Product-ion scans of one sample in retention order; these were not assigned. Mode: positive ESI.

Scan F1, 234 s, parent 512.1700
MZ:
398.123 429.099 430.088 471.192 472.194 480.160 482.181 494.168 494.191 495.212 495.249 496.162 496.221 497.243
I:
100 38 28 66 29 25 25 37 28 45 35 32 35 29

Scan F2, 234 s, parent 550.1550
MZ:
345.254 351.087 367.080 395.073 436.076 437.087 470.104 504.180 531.246 532.191 532.232 533.154 533.235 533.306
I:
97 41 100 47 55 36 37 35 45 40 51 41 58 40

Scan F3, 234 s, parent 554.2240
MZ:
290.009 345.065 354.100 377.088 390.140 398.122 420.113 438.125 455.177 536.178 537.176 537.221 538.186 538.262
I:
35 100 32 46 44 43 34 33 76 33 56 38 52 33

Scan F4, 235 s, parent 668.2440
MZ:
290.012 345.065 346.076 458.149 479.139 498.151 555.152 635.209 636.212 637.215 650.268 651.255 653.248 668.252
I:
18 100 35 21 23 20 35 18 58 22 16 18 17 62

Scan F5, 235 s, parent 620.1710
MZ:
357.080 391.079 392.080 393.084 427.086 475.064 476.070 491.084 507.091 508.099 588.150 589.152 590.150 620.175
I:
1 31 7 1 2 9 2 2 7 2 27 8 2 100

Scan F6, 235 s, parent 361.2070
MZ:
202.086 272.141 272.158 301.188 302.197 319.137 328.116 333.085 343.211 344.149 345.147 347.116 347.142 361.211
I:
9 12 11 24 12 11 11 12 10 26 13 10 9 100

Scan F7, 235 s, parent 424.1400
MZ:
327.080 329.086 335.093 339.092 345.072 351.081 357.078 366.081 381.076 381.131 382.129 407.068 408.160 424.146
I:
35 34 28 33 29 46 69 27 42 25 100 49 27 50

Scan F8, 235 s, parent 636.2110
MZ:
180.063 262.104 345.061 423.101 424.098 433.092 525.108 604.209 618.157 618.195 619.170 620.220 620.263 636.219
I:
23 21 34 20 24 22 26 32 34 25 22 22 33 100

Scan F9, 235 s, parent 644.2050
MZ:
154.087 265.157 283.170 293.152 311.164 312.166 378.069 397.076 472.086 473.113 604.202 605.207 613.272 627.206
I:
44 37 40 56 100 37 30 64 45 32 94 32 33 36

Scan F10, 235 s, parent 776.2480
MZ:
135.043 154.087 180.065 262.108 288.131 300.122 367.085 395.070 409.088 421.125 439.101 449.125 477.108 495.127
I:
100 76 87 95 63 42 46 83 83 51 62 69 91 76

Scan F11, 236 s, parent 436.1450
MZ:
309.081 323.057 323.091 324.064 325.071 338.074 339.081 351.088 367.080 368.087 395.074 397.083 419.254 420.179
I:
9 8 11 17 13 8 12 13 100 29 49 9 8 8

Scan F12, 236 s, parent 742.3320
MZ:
109.062 154.085 180.071 288.120 289.131 306.128 435.167 710.265 711.237 712.289 724.315 725.232 726.180 742.341
I:
64 76 48 88 81 56 49 56 100 52 89 70 66 73

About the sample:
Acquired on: Xevo TQ MS
Run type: pooled QC
Project: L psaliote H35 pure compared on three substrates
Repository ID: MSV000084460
